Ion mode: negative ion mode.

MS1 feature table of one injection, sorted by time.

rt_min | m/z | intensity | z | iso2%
13.43 | 126.902 | 7.1e0 | - | -
13.45 | 234.864 | 8.8e0 | - | -
13.48 | 146.915 | 1.6e1 | - | -
13.48 | 102.964 | 1.5e1 | - | -
13.48 | 346.826 | 1.4e1 | - | -
13.48 | 145.892 | 1.3e1 | - | -
13.50 | 311.156 | 2.7e1 | - | -
13.50 | 144.885 | 2.5e1 | - | -
13.50 | 318.742 | 1.0e1 | - | -
13.50 | 124.959 | 6.1e0 | - | -
13.52 | 418.775 | 1.5e1 | - | -
13.52 | 114.931 | 1.0e1 | - | -
13.52 | 381.210 | 9.1e0 | - | -
13.52 | 189.844 | 9.1e0 | - | -
13.52 | 293.172 | 7.1e0 | - | -
13.52 | 431.770 | 6.1e0 | - | -
13.54 | 304.774 | 9.2e0 | - | -
13.54 | 125.925 | 8.1e0 | - | -
13.55 | 137.005 | 2.0e1 | - | -
13.55 | 685.447 | 1.0e1 | - | -
13.55 | 105.915 | 5.1e0 | - | -
13.57 | 146.922 | 1.3e1 | - | -
13.57 | 486.263 | 1.3e1 | - | -
13.57 | 237.861 | 9.1e0 | - | -
13.57 | 178.880 | 5.9e0 | - | -
13.59 | 169.875 | 1.0e1 | - | -
13.59 | 126.897 | 5.1e0 | - | -
13.60 | 148.895 | 1.5e1 | - | -
13.60 | 258.813 | 1.4e1 | - | -
13.60 | 136.883 | 1.2e1 | - | -
13.60 | 261.812 | 1.1e1 | - | -
13.60 | 123.959 | 8.1e0 | - | -
13.60 | 142.939 | 6.1e0 | - | -
13.60 | 192.924 | 6.1e0 | - | -
13.60 | 360.718 | 6.1e0 | - | -
13.62 | 244.854 | 2.0e1 | - | -
13.62 | 142.885 | 1.7e1 | - | -
13.62 | 190.884 | 1.3e1 | - | -
13.62 | 348.813 | 1.1e1 | - | -
13.64 | 178.936 | 1.3e1 | - | -
13.64 | 370.786 | 8.6e0 | - | -
13.67 | 270.852 | 1.7e1 | - | -
13.67 | 114.926 | 1.3e1 | - | -
13.69 | 112.980 | 1.8e1 | - | -
13.69 | 457.786 | 1.5e1 | - | -
13.69 | 136.888 | 1.2e1 | - | -
13.69 | 274.787 | 6.1e0 | - | -
13.71 | 117.922 | 2.9e1 | - | -
13.71 | 342.844 | 2.4e1 | - | -
13.71 | 250.859 | 1.3e1 | - | -
13.71 | 160.927 | 1.2e1 | - | -
13.71 | 241.855 | 7.1e0 | - | -
13.72 | 178.843 | 1.1e1 | - | -
13.72 | 216.849 | 8.1e0 | - | -
13.74 | 201.885 | 2.6e1 | - | -
13.74 | 429.788 | 2.0e1 | - | -
13.74 | 174.892 | 1.1e1 | - | -
13.76 | 134.888 | 1.6e1 | - | -
13.76 | 353.190 | 1.0e1 | - | -
13.77 | 158.889 | 3.0e1 | - | -
13.77 | 118.921 | 2.0e1 | - | -
13.77 | 160.927 | 1.2e1 | - | -
13.77 | 112.983 | 1.1e1 | - | -
13.79 | 246.842 | 1.5e1 | - | -
13.79 | 144.918 | 1.5e1 | - | -
13.79 | 418.779 | 1.0e1 | - | -
13.79 | 300.865 | 8.1e0 | - | -
13.81 | 102.960 | 1.3e1 | - | -
13.82 | 146.895 | 1.9e1 | - | -
13.82 | 353.201 | 9.1e0 | - | -
13.82 | 123.966 | 9.0e0 | - | -
13.82 | 124.961 | 7.8e0 | - | -
13.84 | 182.928 | 1.0e1 | - | -
13.86 | 242.849 | 1.5e1 | - | -
13.86 | 642.612 | 8.6e0 | - | -
13.88 | 137.002 | 1.5e1 | - | -
13.88 | 127.926 | 1.1e1 | - | -
13.89 | 198.889 | 2.1e1 | - | -
13.89 | 176.851 | 1.9e1 | - | -
13.93 | 174.895 | 1.2e1 | - | -
13.93 | 638.708 | 6.1e0 | - | -
13.94 | 102.963 | 1.5e1 | - | -
13.94 | 134.888 | 1.4e1 | - | -
13.94 | 125.923 | 7.1e0 | - | -
13.96 | 178.835 | 1.4e1 | - | -
13.96 | 309.158 | 6.5e0 | - | -
13.98 | 248.862 | 5.1e0 | - | -
13.99 | 112.982 | 1.8e1 | - | -
13.99 | 136.884 | 1.6e1 | - | -
13.99 | 101.927 | 1.3e1 | - | -
13.99 | 145.891 | 1.1e1 | - | -
13.99 | 298.788 | 8.1e0 | - | -
14.01 | 240.856 | 2.3e1 | - | -
14.01 | 146.918 | 1.2e1 | - | -
14.03 | 204.886 | 1.1e1 | - | -
14.06 | 344.835 | 2.3e1 | - | -
14.06 | 226.817 | 8.2e0 | - | -
14.06 | 145.966 | 7.1e0 | - | -
14.08 | 340.841 | 2.3e1 | - | -
14.08 | 180.932 | 1.8e1 | - | -
14.08 | 236.855 | 9.8e0 | - | -
14.08 | 252.851 | 6.1e0 | - | -
14.08 | 320.749 | 6.1e0 | - | -
14.10 | 264.809 | 1.0e1 | - | -
14.10 | 178.939 | 7.8e0 | - | -
14.10 | 129.927 | 6.1e0 | - | -
14.11 | 140.892 | 1.3e1 | - | -
14.13 | 112.979 | 2.1e1 | - | -
14.13 | 146.890 | 2.1e1 | - | -
14.13 | 123.963 | 9.1e0 | - | -
14.15 | 104.925 | 1.0e1 | - | -
14.15 | 125.925 | 1.0e1 | - | -
14.15 | 1023.357 | 5.1e0 | - | -
14.16 | 206.855 | 8.1e0 | - | -
14.18 | 144.917 | 2.0e1 | - | -
14.20 | 102.959 | 1.1e1 | - | -
14.22 | 188.879 | 6.1e0 | - | -
14.23 | 531.688 | 1.0e1 | - | -
14.23 | 304.766 | 6.9e0 | - | -
14.25 | 342.839 | 1.6e1 | - | -
14.25 | 113.923 | 1.2e1 | - | -
14.27 | 340.843 | 2.1e1 | - | -
14.27 | 137.005 | 1.2e1 | - | -
14.27 | 199.845 | 1.0e1 | - | -
14.28 | 300.793 | 1.1e1 | - | -
14.34 | 201.888 | 2.3e1 | - | -
14.37 | 118.921 | 2.1e1 | - | -
14.37 | 239.865 | 1.4e1 | - | -
14.37 | 178.932 | 9.1e0 | - | -
14.39 | 353.186 | 2.2e1 | - | -
14.39 | 714.169 | 1.0e1 | - | -
14.40 | 204.878 | 1.1e1 | - | -
14.42 | 117.922 | 2.8e1 | - | -
14.42 | 523.043 | 1.3e1 | - | -
14.42 | 237.858 | 1.0e1 | - | -
14.42 | 125.926 | 1.0e1 | - | -
14.44 | 329.114 | 2.5e1 | - | -
14.44 | 114.930 | 1.0e1 | - | -
14.44 | 293.161 | 1.0e1 | - | -
14.45 | 142.882 | 1.6e1 | - | -
14.45 | 140.895 | 1.3e1 | - | -
14.45 | 174.889 | 1.1e1 | - | -
14.45 | 143.894 | 1.0e1 | - | -
14.49 | 202.883 | 2.3e1 | - | -
14.51 | 145.964 | 8.1e0 | - | -
14.52 | 182.929 | 1.4e1 | - | -
14.52 | 178.838 | 1.2e1 | - | -
14.52 | 148.902 | 1.1e1 | - | -
14.52 | 167.967 | 8.7e0 | - | -
14.54 | 485.267 | 2.3e1 | - | -
14.54 | 320.745 | 1.5e1 | - | -
14.54 | 169.873 | 1.1e1 | - | -
14.56 | 340.848 | 2.4e1 | - | -
14.56 | 102.963 | 1.3e1 | - | -
14.57 | 240.862 | 2.3e1 | - | -
14.57 | 246.850 | 1.5e1 | - | -
14.57 | 136.887 | 1.3e1 | - | -
14.59 | 201.882 | 2.3e1 | - | -
14.59 | 145.891 | 1.1e1 | - | -
14.62 | 127.923 | 6.9e0 | - | -
14.64 | 485.255 | 2.9e1 | - | -
14.64 | 713.168 | 1.7e1 | - | -
14.64 | 239.859 | 1.1e1 | - | -
14.66 | 298.809 | 1.4e1 | - | -
14.66 | 148.899 | 1.2e1 | - | -
14.69 | 201.885 | 2.1e1 | - | -
14.69 | 685.467 | 1.3e1 | - | -
14.71 | 238.854 | 2.0e1 | - | -
14.71 | 188.878 | 9.0e0 | - | -
14.71 | 104.927 | 7.6e0 | - | -
14.73 | 360.733 | 9.1e0 | - | -
14.74 | 174.861 | 1.8e1 | - | -
14.74 | 486.265 | 1.3e1 | - | -
14.74 | 143.893 | 1.1e1 | - | -
14.76 | 144.887 | 2.1e1 | - | -
14.78 | 239.867 | 9.1e0 | - | -
14.78 | 518.954 | 7.1e0 | - | -
14.79 | 176.853 | 1.7e1 | - | -
14.79 | 182.928 | 1.7e1 | - | -
14.83 | 243.847 | 2.0e1 | - | -
14.86 | 485.270 | 2.8e1 | - | -
14.86 | 925.219 | 1.5e1 | - | -
14.88 | 234.861 | 1.2e1 | - | -
14.90 | 246.858 | 2.1e1 | - | -
14.90 | 241.854 | 2.0e1 | - | -
14.90 | 148.896 | 1.2e1 | - | -
14.93 | 925.181 | 2.3e1 | - | -
14.93 | 114.931 | 1.4e1 | - | -
14.95 | 714.159 | 1.5e1 | - | -
14.96 | 118.919 | 2.4e1 | - | -
14.96 | 176.851 | 2.3e1 | - | -
14.96 | 300.775 | 1.2e1 | - | -
15.02 | 134.888 | 2.8e1 | - | -
15.02 | 167.871 | 1.5e1 | - | -
15.03 | 144.885 | 2.8e1 | - | -
15.03 | 143.893 | 2.0e1 | - | -
15.03 | 136.885 | 1.7e1 | - | -
15.03 | 102.959 | 1.3e1 | - | -
15.07 | 264.807 | 1.8e1 | - | -
15.07 | 298.805 | 1.6e1 | - | -
15.07 | 338.776 | 1.4e1 | - | -
15.07 | 477.151 | 1.1e1 | - | -
15.08 | 925.214 | 2.7e1 | - | -
15.08 | 293.171 | 2.3e1 | - | -
15.08 | 200.843 | 1.8e1 | - | -
15.08 | 187.882 | 1.5e1 | - | -
15.10 | 178.936 | 2.9e1 | - | -
15.10 | 261.810 | 1.7e1 | - | -
15.12 | 237.866 | 2.5e1 | - | -
15.12 | 473.136 | 7.1e0 | - | -
15.13 | 256.817 | 2.3e1 | - | -
15.15 | 485.263 | 2.9e1 | - | -
15.15 | 140.896 | 1.9e1 | - | -
15.15 | 178.845 | 1.7e1 | - | -
15.15 | 815.472 | 1.4e1 | - | -
15.17 | 260.807 | 2.2e1 | - | -
15.17 | 184.885 | 1.4e1 | - | -
15.19 | 239.860 | 2.0e1 | - | -
15.19 | 136.889 | 1.8e1 | - | -
15.20 | 925.188 | 2.7e1 | - | -
15.22 | 196.896 | 1.3e1 | - | -
15.22 | 246.810 | 1.1e1 | - | -
15.24 | 237.862 | 2.7e1 | - | -
15.24 | 216.848 | 2.1e1 | - | -
15.25 | 187.883 | 1.3e1 | - | -
15.27 | 180.935 | 2.7e1 | - | -
15.27 | 926.212 | 2.2e1 | - | -
15.27 | 259.809 | 2.1e1 | - | -
15.29 | 144.916 | 2.4e1 | - | -
15.29 | 260.814 | 2.3e1 | - | -
15.30 | 142.888 | 2.0e1 | - | -
15.32 | 241.855 | 2.0e1 | - | -
15.32 | 577.050 | 1.6e1 | - | -
15.32 | 264.812 | 1.6e1 | - | -
15.34 | 485.267 | 2.9e1 | - | -
15.34 | 180.932 | 2.6e1 | - | -
15.34 | 685.467 | 2.1e1 | - | -
15.34 | 148.899 | 1.8e1 | - | -
15.34 | 691.500 | 1.3e1 | - | -
15.34 | 789.190 | 1.3e1 | - | -
15.36 | 190.881 | 2.3e1 | - | -
15.36 | 245.809 | 1.2e1 | - | -
15.39 | 714.160 | 2.5e1 | - | -
15.39 | 199.840 | 2.0e1 | - | -
15.39 | 144.919 | 2.0e1 | - | -
15.39 | 477.148 | 1.5e1 | - | -
15.42 | 274.778 | 1.3e1 | - | -
15.44 | 262.810 | 2.5e1 | - | -
15.44 | 184.882 | 1.5e1 | - | -
15.44 | 125.925 | 1.4e1 | - | -
15.46 | 188.879 | 1.4e1 | - | -
15.46 | 102.928 | 1.3e1 | - | -
15.46 | 196.898 | 1.0e1 | - | -
15.47 | 259.812 | 2.1e1 | - | -
15.47 | 686.454 | 1.0e1 | - | -
15.47 | 126.899 | 1.0e1 | - | -
15.49 | 234.865 | 2.6e1 | - | -
15.49 | 260.809 | 2.4e1 | - | -
15.49 | 236.859 | 2.1e1 | - | -
15.49 | 142.885 | 2.0e1 | - | -
15.49 | 479.140 | 1.2e1 | - | -
15.49 | 169.977 | 1.0e1 | - | -
15.51 | 158.933 | 2.0e1 | - | -
15.51 | 1001.222 | 1.8e1 | - | -
15.51 | 258.807 | 1.8e1 | - | -
15.51 | 568.938 | 1.0e1 | - | -
15.54 | 199.846 | 2.9e1 | - | -
15.54 | 143.892 | 2.0e1 | - | -
15.54 | 741.155 | 1.0e1 | - | -
15.56 | 143.896 | 1.6e1 | - | -
15.58 | 685.457 | 2.6e1 | - | -
15.58 | 715.160 | 2.5e1 | - | -
15.58 | 174.856 | 2.1e1 | - | -
15.58 | 234.862 | 2.1e1 | - | -
15.58 | 425.085 | 1.3e1 | - | -
15.59 | 169.873 | 2.4e1 | - | -
15.59 | 140.893 | 2.0e1 | - | -
15.59 | 637.114 | 1.9e1 | - | -
15.59 | 293.167 | 1.9e1 | - | -
15.59 | 148.894 | 1.6e1 | - | -
15.61 | 176.845 | 2.2e1 | - | -
15.61 | 190.880 | 1.8e1 | - | -
15.61 | 302.783 | 1.3e1 | - | -
15.63 | 691.510 | 1.9e1 | - | -
15.64 | 132.918 | 1.1e1 | - | -
15.66 | 198.886 | 2.6e1 | - | -
15.66 | 187.878 | 1.3e1 | - | -
15.68 | 143.891 | 1.5e1 | - | -
15.68 | 505.132 | 1.0e1 | - | -
15.70 | 102.929 | 2.3e1 | - | -
15.70 | 261.811 | 1.5e1 | - | -
15.70 | 322.772 | 1.4e1 | - | -
15.71 | 169.980 | 1.4e1 | - | -
15.71 | 188.878 | 8.7e0 | - | -
15.73 | 136.889 | 2.0e1 | - | -
15.73 | 477.140 | 1.8e1 | - | -
15.75 | 255.222 | 2.1e1 | - | -
15.76 | 356.153 | 2.5e1 | - | -
15.76 | 242.861 | 2.4e1 | - | -
15.76 | 160.924 | 1.3e1 | - | -
15.76 | 125.923 | 1.1e1 | - | -
15.78 | 789.193 | 1.9e1 | - | -
15.78 | 1002.260 | 1.6e1 | - | -
15.80 | 239.865 | 2.2e1 | - | -
15.81 | 927.224 | 1.6e1 | - | -
15.81 | 256.818 | 1.1e1 | - | -
15.81 | 518.939 | 8.1e0 | - | -
15.83 | 144.884 | 2.8e1 | - | -
15.83 | 293.173 | 2.2e1 | - | -
15.83 | 176.841 | 2.1e1 | - | -
15.83 | 169.869 | 2.1e1 | - | -
15.83 | 178.882 | 1.2e1 | - | -
15.83 | 815.447 | 1.2e1 | - | -
15.87 | 158.886 | 2.9e1 | - | -
15.87 | 143.898 | 1.5e1 | - | -
15.87 | 145.891 | 1.2e1 | - | -
15.88 | 237.862 | 2.5e1 | - | -
15.88 | 637.123 | 1.8e1 | - | -
15.88 | 186.880 | 1.0e1 | - | -
15.88 | 116.094 | 9.3e0 | - | -
15.90 | 715.153 | 2.0e1 | - | -
15.90 | 425.353 | 1.9e1 | - | -
15.90 | 425.090 | 1.3e1 | - | -
15.90 | 169.976 | 1.2e1 | - | -
15.92 | 499.344 | 2.7e1 | - | -
15.92 | 686.443 | 2.0e1 | - | -
15.92 | 236.808 | 1.2e1 | - | -
15.93 | 116.182 | 1.3e1 | - | -
15.93 | 180.936 | 1.2e1 | - | -
15.95 | 806.188 | 1.2e1 | - | -
15.97 | 178.837 | 2.7e1 | - | -
15.97 | 218.816 | 2.7e1 | - | -
15.97 | 169.873 | 2.0e1 | - | -
15.97 | 262.806 | 1.8e1 | - | -
15.98 | 102.929 | 2.0e1 | - | -
15.98 | 144.918 | 1.9e1 | - | -
16.00 | 198.856 | 1.0e1 | - | -
16.02 | 219.974 | 2.0e1 | - | -
16.02 | 158.889 | 2.0e1 | - | -
16.02 | 198.890 | 1.4e1 | - | -
16.02 | 125.928 | 1.0e1 | - | -
16.02 | 304.782 | 7.1e0 | - | -
16.02 | 128.033 | 5.1e0 | - | -
16.04 | 114.930 | 2.5e1 | - | -
16.04 | 691.513 | 2.2e1 | - | -
16.04 | 182.979 | 2.0e1 | - | -
16.04 | 136.889 | 1.7e1 | - | -
16.04 | 805.161 | 1.5e1 | - | -
16.04 | 246.813 | 1.1e1 | - | -
16.05 | 132.920 | 2.1e1 | - | -
16.05 | 143.896 | 1.3e1 | - | -
16.09 | 433.315 | 2.1e1 | - | -
16.09 | 927.205 | 1.1e1 | - | -
16.10 | 274.779 | 1.5e1 | - | -
16.10 | 125.924 | 1.5e1 | - | -
16.12 | 198.858 | 1.8e1 | - | -
16.12 | 140.892 | 6.3e0 | - | -
16.14 | 136.886 | 2.0e1 | - | -
16.14 | 161.884 | 1.8e1 | - | -
16.14 | 293.172 | 1.8e1 | - | -
16.15 | 116.184 | 2.2e1 | - | -
16.15 | 216.845 | 2.0e1 | - | -
16.15 | 258.974 | 1.2e1 | - | -
16.15 | 300.769 | 7.1e0 | - | -
16.15 | 188.873 | 5.6e0 | - | -
16.17 | 262.812 | 1.5e1 | - | -
16.21 | 118.923 | 2.8e1 | - | -
16.21 | 805.600 | 1.5e1 | - | -
16.22 | 789.182 | 1.6e1 | - | -
16.22 | 283.774 | 1.2e1 | - | -
16.22 | 481.408 | 1.1e1 | - | -
16.22 | 245.808 | 9.1e0 | - | -
16.24 | 161.889 | 2.3e1 | - | -
16.24 | 667.492 | 1.2e1 | - | -
16.24 | 681.517 | 9.1e0 | - | -
16.26 | 216.842 | 2.4e1 | - | -
16.26 | 144.882 | 2.2e1 | - | -
16.26 | 637.120 | 1.7e1 | - | -
16.26 | 128.029 | 9.7e0 | - | -
16.26 | 174.854 | 9.1e0 | - | -
16.29 | 142.882 | 2.0e1 | - | -
16.29 | 258.969 | 1.2e1 | - | -
16.29 | 368.962 | 1.2e1 | - | -
16.29 | 220.816 | 1.1e1 | - | -
16.31 | 180.833 | 1.5e1 | - | -
16.32 | 135.895 | 1.1e1 | - | -
16.32 | 381.708 | 1.1e1 | - | -
16.32 | 322.767 | 8.3e0 | - | -
16.32 | 242.804 | 7.1e0 | - | -
16.34 | 714.172 | 2.6e1 | - | -
16.34 | 114.931 | 1.8e1 | - | -
16.34 | 1002.232 | 1.5e1 | - | -
16.34 | 145.892 | 9.1e0 | - | -
16.36 | 383.692 | 2.8e1 | - | -
16.36 | 236.808 | 2.3e1 | - | -
16.36 | 167.871 | 1.0e1 | - | -
16.38 | 216.845 | 2.5e1 | - | -
16.38 | 927.210 | 1.3e1 | - | -
16.38 | 280.774 | 1.1e1 | - | -
16.39 | 219.977 | 2.6e1 | - | -
